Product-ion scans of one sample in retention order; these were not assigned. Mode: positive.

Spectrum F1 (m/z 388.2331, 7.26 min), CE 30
    69.070(366)
    88.112(999)
    117.710(390)
    126.193(426)
    145.060(372)
    152.415(428)
    264.477(453)

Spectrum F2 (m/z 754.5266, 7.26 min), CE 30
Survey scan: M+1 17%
    86.096(110)
    88.902(121)
    111.046(102)
    184.073(999)
    185.077(232)
    369.905(112)
    614.518(147)
    643.476(145)

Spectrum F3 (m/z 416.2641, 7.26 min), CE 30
    88.111(852)
    102.127(999)
    270.702(878)
    359.755(858)

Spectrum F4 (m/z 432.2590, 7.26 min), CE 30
    88.112(999)
    178.164(472)
    299.136(531)
    306.119(423)
    355.288(536)
    385.038(417)
    388.404(420)

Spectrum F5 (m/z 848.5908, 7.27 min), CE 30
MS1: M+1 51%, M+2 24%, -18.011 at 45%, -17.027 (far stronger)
    146.982(66)
    164.074(48)
    184.073(999)
    215.237(51)
    502.024(59)
    525.318(72)
    526.330(106)
    552.321(51)
    665.480(91)
    681.351(63)

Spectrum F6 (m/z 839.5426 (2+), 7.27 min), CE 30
    184.073(999)
    185.076(55)
    524.313(47)
    526.330(91)
    667.471(164)
    668.471(62)
    791.461(95)
    828.556(47)
    850.539(95)
    851.547(31)

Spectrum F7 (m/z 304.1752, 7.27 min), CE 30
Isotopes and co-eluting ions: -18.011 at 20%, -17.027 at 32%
    55.260(999)
    60.538(800)
    72.786(959)
    78.079(795)
    79.151(812)
    96.011(870)
    115.208(834)

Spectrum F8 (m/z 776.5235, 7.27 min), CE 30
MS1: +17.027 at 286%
    91.428(90)
    94.913(84)
    184.073(999)
    303.486(89)
    382.164(96)

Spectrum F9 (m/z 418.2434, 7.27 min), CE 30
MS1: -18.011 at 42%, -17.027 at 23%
    54.045(903)
    54.049(934)
    88.112(934)
    361.175(999)

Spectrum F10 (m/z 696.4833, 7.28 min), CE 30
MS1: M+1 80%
    95.656(795)
    108.632(843)
    121.441(873)
    184.074(999)
    220.404(755)
    258.567(731)
    352.090(721)
    521.544(749)

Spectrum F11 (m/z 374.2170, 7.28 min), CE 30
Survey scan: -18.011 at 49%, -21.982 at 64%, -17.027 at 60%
    50.480(686)
    51.768(633)
    88.112(999)
    134.222(737)
    236.437(781)

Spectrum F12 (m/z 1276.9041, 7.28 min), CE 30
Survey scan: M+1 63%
    146.981(716)
    153.871(838)
    164.195(951)
    184.073(999)

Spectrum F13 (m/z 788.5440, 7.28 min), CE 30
    93.070(64)
    107.087(49)
    143.190(53)
    170.058(160)
    184.073(999)
    213.068(49)
    333.380(48)
    335.259(79)
    619.476(196)
    746.846(49)

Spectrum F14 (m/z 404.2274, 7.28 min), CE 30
    66.881(633)
    88.112(999)
    100.058(650)
    234.767(727)
    249.143(754)
    264.305(683)

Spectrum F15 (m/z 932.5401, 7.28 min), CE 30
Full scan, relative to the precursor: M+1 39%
    146.981(472)
    184.074(165)
    334.065(92)
    667.468(999)
    791.467(396)
    850.537(299)

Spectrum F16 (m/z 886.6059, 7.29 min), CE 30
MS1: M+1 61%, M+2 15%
    184.073(999)
    828.553(46)

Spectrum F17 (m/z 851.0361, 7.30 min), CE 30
    146.982(770)
    184.073(31)
    361.275(36)
    487.221(35)
    645.487(81)
    646.490(38)
    667.469(999)
    668.473(504)
    791.461(190)
    792.465(106)

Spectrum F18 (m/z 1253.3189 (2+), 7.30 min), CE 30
    184.073(999)
    184.093(72)
    524.313(139)
    526.327(100)
    667.476(273)
    668.475(140)
    791.462(130)
    828.556(114)
    850.533(186)
    851.543(124)

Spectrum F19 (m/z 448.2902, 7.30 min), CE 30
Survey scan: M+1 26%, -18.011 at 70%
    88.112(999)
    200.019(340)
    277.923(407)
    443.247(435)

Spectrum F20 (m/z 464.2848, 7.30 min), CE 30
    147.075(960)
    204.095(999)
    235.142(913)
    249.031(944)

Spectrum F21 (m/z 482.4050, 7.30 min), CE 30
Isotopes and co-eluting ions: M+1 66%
    59.993(411)
    89.059(843)
    133.086(999)
    283.171(500)

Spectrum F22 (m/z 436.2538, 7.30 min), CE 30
    54.846(609)
    58.590(522)
    61.229(588)
    95.401(685)
    146.637(708)
    149.024(999)
    162.707(611)
    280.205(614)
    325.996(623)

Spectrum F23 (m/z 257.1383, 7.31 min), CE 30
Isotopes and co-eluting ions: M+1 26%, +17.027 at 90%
    111.042(843)
    121.885(999)
    245.213(969)

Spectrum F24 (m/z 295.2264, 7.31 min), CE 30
    51.053(866)
    53.909(803)
    80.516(759)
    88.143(999)
    158.683(846)

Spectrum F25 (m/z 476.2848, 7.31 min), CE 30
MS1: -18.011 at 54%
    67.888(882)
    74.752(999)
    132.760(819)
    320.844(815)

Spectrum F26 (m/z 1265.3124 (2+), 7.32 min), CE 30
    198.090(85)
    275.604(82)
    667.471(999)
    668.475(530)
    669.482(179)
    791.462(519)
    792.470(280)
    850.538(552)
    851.541(371)
    852.536(128)

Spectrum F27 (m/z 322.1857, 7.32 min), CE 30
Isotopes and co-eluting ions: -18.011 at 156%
    55.362(969)
    77.474(951)
    100.616(999)
    109.576(867)
    118.206(849)
    124.408(894)
    313.227(870)

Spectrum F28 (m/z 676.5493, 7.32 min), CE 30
    84.070(309)
    123.914(286)
    125.133(296)
    128.854(295)
    175.200(297)
    184.074(879)
    303.338(346)
    355.263(999)
    472.994(376)

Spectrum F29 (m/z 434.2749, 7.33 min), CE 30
    63.211(877)
    86.096(694)
    341.182(999)

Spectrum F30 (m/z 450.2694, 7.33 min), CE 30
    57.882(999)
    61.525(816)
    86.127(874)
    150.372(845)
    156.852(890)
    207.450(807)
    213.336(795)
    332.266(833)

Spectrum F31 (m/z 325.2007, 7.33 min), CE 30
    58.528(797)
    73.497(683)
    109.333(756)
    113.541(999)
    142.605(727)
    206.685(770)

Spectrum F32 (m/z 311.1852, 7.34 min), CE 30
    63.035(811)
    76.889(753)
    117.015(818)
    123.081(999)
    257.135(833)

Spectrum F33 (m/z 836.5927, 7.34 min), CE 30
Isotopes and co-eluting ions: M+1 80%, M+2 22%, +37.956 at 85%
    184.073(999)
    778.547(21)

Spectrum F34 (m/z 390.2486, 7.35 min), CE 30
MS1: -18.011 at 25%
    63.163(120)
    88.112(152)
    114.377(103)
    149.023(999)
    180.506(124)

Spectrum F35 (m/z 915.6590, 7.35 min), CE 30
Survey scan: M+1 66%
    140.225(238)
    149.453(242)
    184.073(999)
    276.072(296)
    532.890(245)

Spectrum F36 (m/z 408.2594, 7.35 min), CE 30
    68.038(872)
    84.333(999)
    183.254(877)
    357.397(971)

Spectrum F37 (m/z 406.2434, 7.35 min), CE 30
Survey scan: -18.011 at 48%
    97.065(893)
    106.910(999)
    127.143(939)
    230.221(915)

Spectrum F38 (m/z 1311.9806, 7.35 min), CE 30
    184.072(999)
    192.868(211)
    232.951(206)
    554.623(287)
    620.726(225)
    1222.733(272)

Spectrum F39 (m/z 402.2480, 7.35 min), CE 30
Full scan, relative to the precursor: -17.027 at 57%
    68.068(856)
    76.055(999)
    102.016(861)
    106.095(851)
    139.859(766)

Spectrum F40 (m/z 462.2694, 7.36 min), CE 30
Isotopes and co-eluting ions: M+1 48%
    80.098(721)
    84.894(749)
    103.919(725)
    104.127(999)
    208.083(744)

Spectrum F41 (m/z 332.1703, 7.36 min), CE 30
    50.393(684)
    59.637(769)
    73.110(688)
    101.675(639)
    114.145(607)
    169.087(999)
    171.639(706)
    218.846(681)

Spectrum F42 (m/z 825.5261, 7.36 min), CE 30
    146.982(70)
    184.073(999)
    185.077(93)
    642.463(43)

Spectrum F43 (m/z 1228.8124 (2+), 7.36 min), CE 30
    184.073(999)
    184.180(148)
    201.154(147)
    396.665(146)
    524.316(160)
    667.471(213)
    792.696(163)
    845.073(156)

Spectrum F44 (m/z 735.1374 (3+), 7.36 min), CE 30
    166.159(340)
    467.309(211)
    616.956(169)
    722.812(356)
    723.152(999)
    723.483(783)
    723.812(305)
    952.587(180)
    1002.145(251)
    2191.727(210)

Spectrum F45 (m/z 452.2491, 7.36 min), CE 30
    161.688(789)
    168.976(883)
    173.349(816)
    368.454(999)

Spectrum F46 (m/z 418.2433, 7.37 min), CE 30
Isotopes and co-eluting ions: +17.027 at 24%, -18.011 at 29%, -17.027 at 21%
    91.835(999)
    150.471(849)
    164.192(866)
    173.492(894)
    346.131(911)
    352.080(944)

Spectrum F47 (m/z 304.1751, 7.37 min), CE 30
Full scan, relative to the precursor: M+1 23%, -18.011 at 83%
    55.503(979)
    73.657(803)
    124.928(981)
    148.185(882)
    283.492(999)

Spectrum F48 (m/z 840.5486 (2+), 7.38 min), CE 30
    167.950(58)
    184.073(999)
    190.269(63)
    524.312(105)
    668.472(120)
    752.495(69)

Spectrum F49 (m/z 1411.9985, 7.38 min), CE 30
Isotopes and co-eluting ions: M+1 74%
    184.074(999)
    261.939(246)
    328.834(260)
    613.554(308)

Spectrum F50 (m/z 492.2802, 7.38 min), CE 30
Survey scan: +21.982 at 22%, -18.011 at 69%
    54.870(887)
    76.136(793)
    81.873(999)
    121.133(788)
    137.801(767)
    164.222(880)

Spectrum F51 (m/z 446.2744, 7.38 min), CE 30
    69.899(352)
    88.112(999)
    94.966(390)
    321.278(372)
    345.720(366)

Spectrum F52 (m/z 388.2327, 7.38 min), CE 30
    50.915(379)
    59.158(344)
    68.531(356)
    77.770(323)
    88.112(999)
    101.399(402)
    185.307(334)

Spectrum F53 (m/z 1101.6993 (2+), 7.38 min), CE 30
    166.160(345)
    568.467(100)
    1083.725(763)
    1084.215(999)
    1084.705(456)

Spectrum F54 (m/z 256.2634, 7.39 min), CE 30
    68.779(157)
    130.350(144)
    140.526(144)
    162.610(140)
    165.672(135)
    256.264(999)

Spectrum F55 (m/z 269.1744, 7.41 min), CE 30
    51.540(661)
    51.666(802)
    55.954(999)
    92.554(748)
    123.081(944)
    137.172(691)
    151.669(789)
    159.466(706)

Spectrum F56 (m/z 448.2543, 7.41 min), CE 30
    61.035(175)
    88.112(999)
    203.107(187)
    217.192(178)

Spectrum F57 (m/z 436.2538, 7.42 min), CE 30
    59.060(142)
    95.016(158)
    134.860(143)
    149.023(999)
    182.027(152)

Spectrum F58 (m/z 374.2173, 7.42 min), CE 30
    99.045(999)
    169.088(972)
    208.228(931)
    368.944(910)

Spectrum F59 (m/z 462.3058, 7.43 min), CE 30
    89.100(747)
    102.128(746)
    144.907(999)
    210.848(712)
    323.041(893)
    343.760(776)
    448.482(941)

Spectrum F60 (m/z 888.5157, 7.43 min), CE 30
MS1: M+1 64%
    119.085(999)
    129.054(87)
    133.065(154)
    169.069(65)
    184.073(539)
    263.126(174)
    272.792(73)
    279.124(191)
    363.172(224)
    495.373(88)

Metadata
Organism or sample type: Caenorhabditis elegans
Acquired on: Thermo Orbitrap ID-X Tribrid
Sample: time: day 1 adult; genotype: osm-8(dr170) ptr-23(dr180) double mutant; material: whole worms (day 1 adults); medium: NGM plates with OP50, 51 mM NaCl; method: positive mode lipidomics, C18; sample source: C.Elegans tissue
Data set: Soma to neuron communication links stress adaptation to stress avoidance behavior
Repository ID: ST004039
